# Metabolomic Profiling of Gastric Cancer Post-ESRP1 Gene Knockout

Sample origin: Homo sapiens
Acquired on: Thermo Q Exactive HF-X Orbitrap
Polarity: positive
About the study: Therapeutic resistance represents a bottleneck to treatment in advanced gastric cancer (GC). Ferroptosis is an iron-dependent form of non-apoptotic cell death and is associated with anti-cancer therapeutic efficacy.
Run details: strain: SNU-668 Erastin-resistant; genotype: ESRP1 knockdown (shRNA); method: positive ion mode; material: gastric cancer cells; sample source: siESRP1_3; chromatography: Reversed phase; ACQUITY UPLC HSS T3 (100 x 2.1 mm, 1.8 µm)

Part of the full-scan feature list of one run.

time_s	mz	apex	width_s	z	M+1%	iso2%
454	271.9700	2.5e6	2	-	-	-
454	504.2329	2.4e6	4	-	-	-
454	250.1336	2.3e6	3	-	-	-
454	195.0631	2.2e6	2	-	-	-
454	494.2043	1.9e6	2	-	-	-
454	338.8803	1.8e6	2	-	-	-
454	234.9289	1.1e7	4	1	24	-
454	438.9965	9.9e6	4	-	-	-
454	440.9934	8.0e6	4	1	42	33
454	398.9369	7.9e6	4	1	39	-
454	379.2354	6.2e6	4	1	33	-
454	272.9904	6.0e6	3	-	-	-
454	197.0787	5.9e6	5	-	-	-
454	163.0349	5.8e6	5	-	-	-
454	205.9284	5.8e6	5	-	-	-
454	223.9388	4.8e6	5	-	-	-
454	224.9594	4.7e6	4	-	-	-
454	444.1757	4.3e6	5	-	-	-
454	218.0789	3.5e6	5	-	-	-
454	358.8878	3.5e6	2	-	-	-
454	119.0113	3.3e6	4	-	-	-
454	333.0481	3.2e6	4	-	-	-
454	404.9292	2.9e6	4	-	-	-
454	385.2450	2.9e6	4	-	-	-
454	397.7799	2.8e6	5	-	-	-
454	322.0049	2.7e6	3	-	-	-
454	358.2350	2.7e6	4	-	-	-
454	211.0493	2.7e6	4	-	-	-
454	342.8746	2.5e6	4	-	-	-
454	345.2743	2.3e6	4	-	-	-
454	252.9392	2.3e6	2	-	-	-
454	289.0110	2.2e6	5	-	-	-
454	443.3055	2.2e6	4	-	-	-
454	236.9260	1.3e7	4	1	28	55
454	144.0041	1.0e7	5	-	-	-
454	219.0743	8.2e6	5	-	-	-
454	164.0318	8.0e6	6	-	-	-
454	420.9666	7.9e6	4	-	-	-
454	293.0046	7.6e6	6	-	-	-
454	241.1226	7.0e6	5	-	-	-
454	119.9878	6.4e6	4	-	-	-
454	246.0224	6.0e6	5	-	-	-
454	418.9694	5.7e6	4	-	-	-
454	359.9082	5.5e6	4	-	-	-
454	222.9624	4.7e6	4	-	-	-
454	221.9417	4.2e6	4	-	-	-
454	283.9961	3.9e6	2	-	-	-
454	185.0305	3.8e6	6	-	-	-
454	158.0216	3.7e6	4	-	-	-
454	371.9346	3.6e6	2	-	-	-
454	401.9995	3.5e6	4	-	-	-
454	262.9680	3.5e6	3	-	-	-
454	340.8772	3.5e6	4	3	78	-
454	228.9887	3.2e6	5	-	-	-
454	281.9985	3.2e6	3	-	-	-
454	136.0010	3.2e6	4	-	-	-
454	137.0214	3.0e6	4	-	-	-
454	199.0480	2.9e6	6	-	-	-
454	383.9008	2.5e6	3	-	-	-
454	341.9423	2.5e6	3	-	-	-
454	199.0759	2.5e6	4	-	-	-
454	210.1279	2.4e6	5	-	-	-
454	272.9777	2.3e6	5	-	-	-
455	172.1331	7.5e6	13	-	-	-
455	203.9312	6.6e6	5	-	-	-
455	186.0275	6.5e6	5	-	-	-
455	292.0084	4.2e6	6	-	-	-
455	248.0196	3.6e6	6	-	-	-
455	118.9914	2.6e6	2	-	-	-
455	202.0404	2.6e6	4	-	-	-
455	386.9703	2.4e6	3	-	-	-
455	403.9966	1.9e6	3	-	-	-
455	102.5530	9.2e6	6	-	-	-
455	94.0419	6.4e6	4	-	-	-
455	369.9369	5.4e6	5	-	-	-
455	367.9396	4.4e6	4	-	-	-
455	182.1463	3.1e6	6	-	-	-
455	392.2821	2.8e6	12	-	-	-
455	186.1156	2.8e6	6	-	-	-
455	352.2506	2.7e6	12	-	-	-
455	400.0019	2.4e6	4	-	-	-
455	240.9726	2.3e6	5	-	-	-
455	207.9259	2.2e6	4	-	-	-
456	213.9598	1.1e7	3	-	-	-
456	84.0380	9.2e6	6	-	-	-
456	301.0360	7.4e6	7	-	-	-
456	194.6529	5.9e6	12	-	-	-
456	203.1609	3.0e6	10	-	-	-
456	231.9704	1.2e7	4	1	23	59
456	258.9809	1.2e7	5	-	-	-
456	97.0012	9.6e6	6	-	-	-
456	99.0294	8.4e6	8	-	-	-
456	251.0012	7.0e6	3	-	-	-
456	297.0428	5.6e6	6	-	-	-
456	104.0494	5.3e6	6	-	-	-
456	349.9734	4.9e6	4	-	-	-
456	351.9711	4.5e6	6	-	-	-
456	186.0609	4.1e6	6	-	-	-
456	252.9984	3.3e6	8	-	-	-
456	148.0508	3.3e6	8	-	-	-
